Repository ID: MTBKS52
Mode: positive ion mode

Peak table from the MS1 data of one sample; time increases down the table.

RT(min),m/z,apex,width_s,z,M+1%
16.85,565.544,8.4e1,4,-,-
16.85,656.616,7.9e1,4,-,-
16.85,671.636,6.9e1,7,-,-
16.85,677.671,6.6e1,3,-,-
16.85,511.507,4.4e1,5,-,-
16.85,760.761,4.0e1,3,-,-
16.86,616.588,1.2e2,10,-,-
16.86,579.574,1.1e2,9,-,-
16.86,655.606,7.2e1,8,-,-
16.86,657.603,7.0e1,3,-,-
16.86,544.481,4.6e1,3,-,-
16.86,723.663,3.7e1,4,-,-
16.87,536.519,1.1e2,8,-,-
16.87,581.580,9.9e1,6,-,-
16.87,645.609,9.2e1,10,-,-
16.87,628.591,8.2e1,7,-,-
16.87,689.669,7.3e1,11,-,-
16.88,643.596,7.7e1,8,-,-
16.88,563.535,7.5e1,12,-,-
16.88,585.514,5.1e1,7,-,-
16.88,492.455,4.0e1,4,-,-
16.88,480.468,3.8e1,8,-,-
16.89,621.604,1.1e2,3,-,-
16.89,394.312,1.0e2,5,-,-
16.89,589.547,6.8e1,5,-,-
16.89,520.477,6.1e1,5,-,-
16.89,697.628,5.0e1,5,-,-
16.89,102.091,2.9e1,7,-,-
16.89,149.029,2.0e1,9,-,-
16.90,658.634,1.1e2,9,-,-
16.90,512.520,7.7e1,11,-,-
16.90,694.674,6.6e1,4,-,-
16.90,497.487,3.8e1,6,-,-
16.90,605.582,1.0e2,12,-,-
16.90,526.536,8.6e1,4,-,-
16.90,629.580,7.9e1,7,-,-
16.90,391.293,5.7e1,4,-,-
16.90,728.700,4.7e1,3,-,-
16.90,523.509,4.5e1,7,-,-
16.91,602.565,1.2e2,9,-,-
16.91,534.508,8.6e1,9,-,-
16.91,682.646,7.0e1,4,-,-
16.91,615.567,6.8e1,6,-,-
16.91,640.574,4.6e1,5,-,-
16.92,630.598,1.1e2,5,-,-
16.92,603.553,8.8e1,5,-,-
16.92,720.723,7.4e1,4,-,-
16.92,414.271,6.0e1,3,-,-
16.92,486.506,2.7e1,7,-,-
16.92,313.244,2.2e1,4,-,-
16.93,595.591,1.1e2,5,-,-
16.93,554.563,1.1e2,3,-,-
16.93,663.663,9.3e1,4,-,-
16.93,549.529,6.8e1,5,-,-
16.93,535.504,6.1e1,6,-,-
16.93,136.024,2.4e1,6,-,-
16.94,674.662,1.2e2,5,-,-
16.94,607.602,1.1e2,5,-,-
16.94,690.695,9.9e1,4,-,-
16.94,661.636,9.7e1,7,-,-
16.94,637.642,9.5e1,5,-,-
16.94,633.606,9.1e1,5,-,-
16.95,638.648,1.1e2,4,-,-
16.95,603.572,7.9e1,4,-,-
16.95,553.558,6.6e1,4,-,-
16.95,506.469,5.2e1,4,-,-
16.95,802.816,3.1e1,6,-,-
16.95,651.657,9.3e1,6,-,-
16.95,704.701,6.9e1,6,-,-
16.95,362.933,6.3e1,4,-,-
16.95,696.653,5.3e1,4,-,-
16.95,772.745,4.3e1,5,-,-
16.96,550.541,1.1e2,4,-,-
16.97,498.507,5.3e1,12,-,-
16.97,470.476,2.5e1,4,-,-
16.98,591.583,7.5e1,3,-,-
16.98,533.494,5.1e1,3,-,-
16.98,744.754,4.6e1,8,-,-
16.99,496.485,5.8e1,5,-,-
17.00,659.635,8.1e1,4,-,-
17.00,656.612,7.1e1,4,-,-
17.01,284.192,3.3e1,4,-,-
17.01,505.432,2.0e1,3,-,-
17.01,554.573,1.1e2,4,-,-
17.02,546.508,6.6e1,10,-,-
17.02,691.708,5.2e1,5,-,-
17.03,522.508,1.1e2,6,-,-
17.04,611.487,2.3e1,4,-,-
17.05,581.578,1.1e2,6,-,-
17.05,645.618,1.0e2,5,-,-
17.05,657.629,8.0e1,3,-,-
17.05,144.990,7.9e1,6,-,-
17.05,726.691,5.9e1,3,-,-
17.05,530.469,4.6e1,4,-,-
17.05,800.770,3.0e1,7,-,-
17.05,481.466,2.5e1,6,-,-
17.06,633.617,1.2e2,18,-,-
17.06,589.556,9.9e1,10,-,-
17.06,642.594,9.7e1,6,-,-
17.06,614.567,9.6e1,5,-,-
17.06,563.540,9.0e1,3,-,-
17.06,627.557,5.4e1,3,-,-
17.06,752.737,4.2e1,6,-,-
17.06,146.987,3.3e1,4,-,-
17.06,555.460,3.0e1,4,-,-
17.06,466.423,3.0e1,4,-,-
17.06,540.552,1.1e2,6,-,-
17.06,534.503,1.1e2,7,-,-
17.06,600.557,1.0e2,5,-,-
17.06,720.728,7.9e1,3,-,-
17.06,703.673,7.0e1,2,-,-
17.06,669.592,5.9e1,4,-,-
17.06,484.493,5.2e1,5,-,-
17.06,492.453,4.9e1,8,-,-
17.06,355.274,3.4e1,5,-,-
17.06,763.789,2.9e1,3,-,-
17.07,508.487,9.7e1,17,-,-
17.07,670.629,9.7e1,11,-,-
17.07,718.731,8.0e1,5,-,-
17.07,691.697,7.9e1,5,-,-
17.07,547.491,7.8e1,5,-,-
17.07,557.485,6.1e1,8,-,-
17.08,520.502,8.6e1,2,-,-
17.08,718.705,8.5e1,5,-,-
17.08,496.485,7.1e1,6,-,-
17.08,450.399,2.9e1,7,-,-
17.08,569.450,2.6e1,5,-,-
17.08,452.433,2.3e1,3,-,-
17.09,688.682,1.1e2,6,-,-
17.09,721.655,1.0e2,3,-,-
17.09,549.522,9.5e1,9,-,-
17.09,144.987,9.2e1,30,-,-
17.10,603.568,1.1e2,17,-,-
17.10,601.548,8.8e1,3,-,-
17.10,694.725,6.2e1,6,-,-
17.10,494.471,6.2e1,3,-,-
17.11,614.575,1.0e2,5,-,-
17.11,700.672,9.9e1,5,-,-
17.11,663.677,8.9e1,4,-,-
17.11,684.633,8.3e1,4,-,-
17.11,498.511,6.6e1,4,-,-
17.11,759.757,2.9e1,7,-,-
17.12,702.670,1.1e2,6,-,-
17.12,656.604,1.0e2,3,-,-
17.12,265.973,9.8e1,12,-,-
17.12,510.502,9.2e1,16,-,-
17.12,498.905,8.1e1,9,-,-
17.12,683.638,7.9e1,6,-,-
17.12,669.632,7.7e1,5,-,-
17.12,528.518,4.0e1,5,-,-
17.12,486.502,3.8e1,6,-,-
17.12,726.696,6.0e1,4,-,-
17.12,497.488,4.3e1,4,-,-
17.13,625.608,9.4e1,10,-,-
17.13,506.480,7.7e1,5,-,-
17.13,586.526,7.4e1,3,-,-
17.14,682.665,9.1e1,7,-,-
17.14,480.454,5.4e1,9,-,-
17.14,504.455,4.9e1,7,-,-
17.15,565.553,1.2e2,17,-,-
17.15,777.538,7.2e1,4,-,-
17.15,469.924,5.0e1,10,-,-
17.15,775.550,3.0e1,3,-,-
17.16,731.512,1.0e2,5,-,-
17.16,748.552,9.2e1,3,-,-
17.16,520.486,8.8e1,4,-,-
17.16,1348.913,7.3e1,5,-,-
17.16,558.509,6.3e1,4,-,-
17.16,736.750,3.6e1,3,-,-
17.16,774.744,2.5e1,4,-,-
17.16,797.717,2.4e1,5,-,-
17.17,524.527,1.1e2,5,-,-
17.17,362.932,1.0e2,5,-,-
17.17,686.665,9.0e1,4,-,-
17.17,494.464,7.9e1,3,-,-
17.17,752.537,7.2e1,6,-,-
17.17,688.458,6.7e1,3,-,-
17.17,642.599,1.1e2,10,-,-
17.17,643.588,9.0e1,11,-,-
17.17,615.549,8.6e1,6,-,-
17.17,906.821,4.2e1,2,-,-
17.17,146.986,4.1e1,10,-,-
17.17,470.462,3.5e1,7,-,-
17.17,505.447,3.4e1,4,-,-
17.18,628.586,1.1e2,10,-,-
17.18,656.616,1.1e2,6,-,-
17.18,575.526,8.9e1,2,-,-
17.18,695.750,3.6e1,5,-,-
17.19,144.990,9.0e1,15,-,-
17.19,746.735,6.5e1,4,-,-
17.19,698.228,4.4e1,2,-,-
17.19,1084.814,4.3e1,6,-,-
17.19,685.192,3.8e1,5,-,-
17.20,700.665,1.0e2,3,-,-
17.20,555.565,8.1e1,8,-,-
17.20,634.877,7.4e1,8,-,-
17.20,533.476,5.7e1,3,-,-
17.20,476.439,2.6e1,5,-,-
17.21,718.722,9.5e1,8,-,-
17.21,413.274,8.3e1,10,-,-
17.21,870.799,4.3e1,4,-,-
17.21,752.707,3.6e1,4,-,-
17.22,577.555,1.1e2,21,-,-
17.22,691.680,1.0e2,4,-,-
17.22,553.553,9.7e1,5,-,-
17.22,422.337,8.5e1,4,-,-
17.22,528.528,6.8e1,4,-,-
17.22,684.205,6.4e1,5,-,-
17.23,549.530,9.4e1,3,-,-
17.23,573.514,7.6e1,14,-,-
17.23,756.756,4.6e1,4,-,-
17.23,767.727,2.6e1,6,-,-
17.23,702.678,1.0e2,4,-,-
17.24,534.506,1.1e2,4,-,-
17.24,675.640,1.0e2,4,-,-
17.24,547.504,8.3e1,4,-,-
17.24,511.504,5.6e1,3,-,-
17.24,749.775,3.5e1,6,-,-
17.24,974.841,3.3e1,8,-,-
17.25,665.663,1.0e2,8,-,-
17.25,559.488,6.8e1,4,-,-
17.25,544.498,6.0e1,6,-,-
17.25,444.343,2.9e1,4,-,-
17.25,739.698,2.8e1,4,-,-
17.26,666.661,1.1e2,7,-,-
17.26,600.555,1.1e2,21,-,-
17.26,586.536,9.4e1,4,-,-
17.26,533.491,6.6e1,7,-,-
17.26,507.478,4.2e1,6,-,-
17.26,754.711,4.0e1,6,-,-
17.27,663.663,1.1e2,7,-,-
17.27,643.599,9.5e1,14,-,-
17.27,730.719,8.5e1,5,-,-
17.27,839.824,1.7e1,4,-,-
17.28,659.630,1.1e2,6,-,-
17.28,677.681,9.4e1,6,-,-
17.28,464.431,3.4e1,5,-,-
17.28,551.533,9.5e1,7,-,-
17.28,747.752,4.0e1,5,-,-
17.28,751.533,3.5e1,6,-,-
17.28,491.431,3.0e1,5,-,-
17.29,628.580,1.2e2,7,-,-
17.29,670.634,1.2e2,13,-,-
17.29,656.613,1.1e2,14,-,-
17.29,684.655,9.3e1,7,-,-
17.29,671.626,9.2e1,19,-,-
17.29,487.368,9.1e1,6,-,-
17.29,543.570,1.9e1,3,-,-
17.30,629.584,1.0e2,11,-,-
17.30,704.713,1.0e2,7,-,-
17.30,687.657,9.4e1,6,-,-
17.30,715.686,5.5e1,3,-,-
17.30,736.752,5.4e1,4,-,-
17.30,102.091,2.8e1,9,-,-
17.30,789.827,1.8e1,5,-,-
17.31,443.340,1.1e2,17,-,-
17.31,518.471,5.8e1,3,-,-
17.31,741.699,3.9e1,3,-,-
17.31,775.726,3.6e1,8,-,-
17.31,806.789,2.2e1,6,-,-
17.32,510.505,1.1e2,11,-,-
17.32,584.593,9.4e1,6,-,-
17.32,512.523,8.5e1,10,-,-
17.32,508.484,8.5e1,6,-,-
17.32,535.503,7.5e1,5,-,-
17.33,629.568,9.4e1,9,-,-
17.33,586.529,8.8e1,4,-,-
17.33,683.633,8.1e1,7,-,-
17.33,587.539,7.5e1,3,-,-
17.33,814.810,2.7e1,6,-,-
17.33,1013.854,2.4e1,5,-,-
17.34,611.623,8.0e1,6,-,-
17.34,494.478,7.1e1,5,-,-
17.34,506.470,6.9e1,6,-,-
17.34,555.576,6.3e1,7,-,-
17.34,529.427,3.8e1,5,-,-
17.34,534.508,1.1e2,3,-,-
17.34,558.510,7.2e1,4,-,-
17.34,749.699,5.1e1,3,-,-
17.35,362.936,1.1e2,5,-,-
17.35,101.072,1.0e2,19,-,-
17.35,549.518,9.3e1,8,-,-
17.35,469.937,5.8e1,5,-,-
17.35,357.273,2.8e1,5,-,-
17.35,103.957,2.3e1,6,-,-
17.36,634.885,8.6e1,6,-,-
17.37,687.660,9.1e1,2,-,-
17.37,838.849,7.3e1,4,-,-
17.37,476.420,2.6e1,4,-,-
17.38,689.660,8.5e1,4,-,-
17.38,533.475,7.4e1,5,-,-
17.38,497.481,3.9e1,5,-,-
17.39,702.888,7.8e1,6,-,-
17.39,744.718,7.0e1,2,-,-
17.39,695.722,5.0e1,3,-,-
17.39,466.448,3.8e1,10,-,-
17.39,527.430,3.0e1,3,-,-
17.39,597.610,7.9e1,6,-,-
17.39,487.374,6.5e1,3,-,-
17.39,838.837,6.2e1,3,-,-
17.40,702.697,1.1e2,3,-,-
17.40,699.649,7.5e1,4,-,-
17.41,659.624,1.1e2,5,-,-
17.41,642.610,1.1e2,7,-,-
17.41,537.515,7.9e1,6,-,-
17.41,506.479,6.5e1,5,-,-
17.41,521.479,6.4e1,12,-,-
17.41,393.316,3.6e1,3,-,-
17.41,799.769,2.9e1,5,-,-
17.42,649.651,1.2e2,4,-,-
17.42,696.666,9.9e1,6,-,-
17.42,586.545,9.5e1,10,-,-
17.42,572.520,7.7e1,3,-,-
17.42,484.493,5.4e1,3,-,-
17.43,567.568,1.2e2,5,-,-
17.43,628.583,1.2e2,12,-,-
17.43,265.970,1.1e2,16,-,-
17.43,575.524,1.0e2,4,-,-
17.43,546.504,9.9e1,12,-,-
17.43,558.516,6.7e1,3,-,-
17.43,722.764,5.8e1,3,-,-
17.43,731.702,5.4e1,5,-,-
17.43,517.432,3.2e1,3,-,-
17.43,479.443,2.3e1,5,-,-
17.44,701.659,7.2e1,6,-,-
17.44,547.508,7.2e1,10,-,-
17.44,492.451,4.8e1,5,-,-
17.44,478.427,3.7e1,4,-,-
17.44,470.475,3.6e1,5,-,-
17.44,706.725,1.0e2,7,-,-
17.44,512.515,1.0e2,8,-,-
17.44,587.531,9.1e1,12,-,-
17.44,570.594,8.5e1,6,-,-
17.44,714.695,8.0e1,8,-,-
17.44,544.493,5.8e1,8,-,-
17.44,490.438,4.6e1,10,-,-
17.45,692.706,1.1e2,2,-,-
17.45,589.549,1.1e2,14,-,-
17.45,563.535,9.6e1,13,-,-
17.45,712.684,8.5e1,5,-,-
17.45,547.497,7.2e1,5,-,-
17.45,136.031,3.2e1,5,-,-
17.46,720.711,9.2e1,6,-,-
17.46,571.504,6.8e1,5,-,-
17.46,766.717,5.8e1,6,-,-
17.46,493.453,4.3e1,6,-,-
17.47,631.605,1.2e2,13,-,-
17.47,614.567,1.0e2,13,-,-
17.47,643.595,9.7e1,5,-,-
17.47,694.712,8.8e1,6,-,-
17.47,698.663,8.0e1,6,-,-
17.47,702.879,7.9e1,6,-,-
17.48,601.546,8.7e1,4,-,-
17.48,701.672,7.7e1,5,-,-
17.48,757.727,4.8e1,4,-,-
17.49,589.537,1.1e2,5,-,-
17.49,657.612,1.1e2,12,-,-
17.49,689.662,9.5e1,8,-,-
17.49,716.695,9.3e1,4,-,-
17.49,671.619,8.4e1,9,-,-
17.49,726.692,6.4e1,3,-,-
17.49,713.655,5.0e1,4,-,-
17.49,664.454,2.4e1,6,-,-
17.50,685.445,6.9e1,5,-,-
17.50,740.690,6.1e1,7,-,-
17.50,557.479,5.6e1,4,-,-
17.50,484.487,5.3e1,7,-,-
17.50,1006.752,2.9e1,5,-,-
17.50,673.645,1.0e2,4,-,-
17.50,561.521,9.5e1,7,-,-
17.50,626.655,8.2e1,3,-,-
17.50,558.496,7.3e1,4,-,-
17.50,838.841,7.2e1,5,-,-
17.50,498.508,7.0e1,5,-,-
17.50,518.480,5.9e1,4,-,-
17.50,393.308,3.6e1,4,-,-
17.50,470.465,3.1e1,3,-,-
17.50,436.398,2.5e1,3,-,-
17.51,601.533,1.1e2,6,-,-
17.51,671.630,9.4e1,7,-,-
17.51,684.645,9.3e1,5,-,-
17.51,682.656,8.6e1,4,-,-
17.51,703.665,8.1e1,10,-,-
17.51,746.713,5.7e1,5,-,-
17.51,509.491,5.5e1,7,-,-
17.51,468.459,4.5e1,11,-,-
17.52,634.877,9.0e1,5,-,-
17.52,520.485,8.3e1,25,-,-
17.52,803.772,2.7e1,4,-,-
17.52,481.450,2.2e1,5,-,-
17.53,686.659,1.2e2,11,-,-
17.53,642.599,1.0e2,5,-,-
17.53,718.736,9.7e1,5,-,-
17.53,732.737,7.5e1,5,-,-
17.53,544.483,6.5e1,3,-,-
17.54,659.632,1.0e2,6,-,-
17.54,643.584,9.0e1,13,-,-
17.55,526.546,1.1e2,6,-,-
17.55,687.661,1.0e2,3,-,-
17.55,115.089,9.6e1,54,-,-
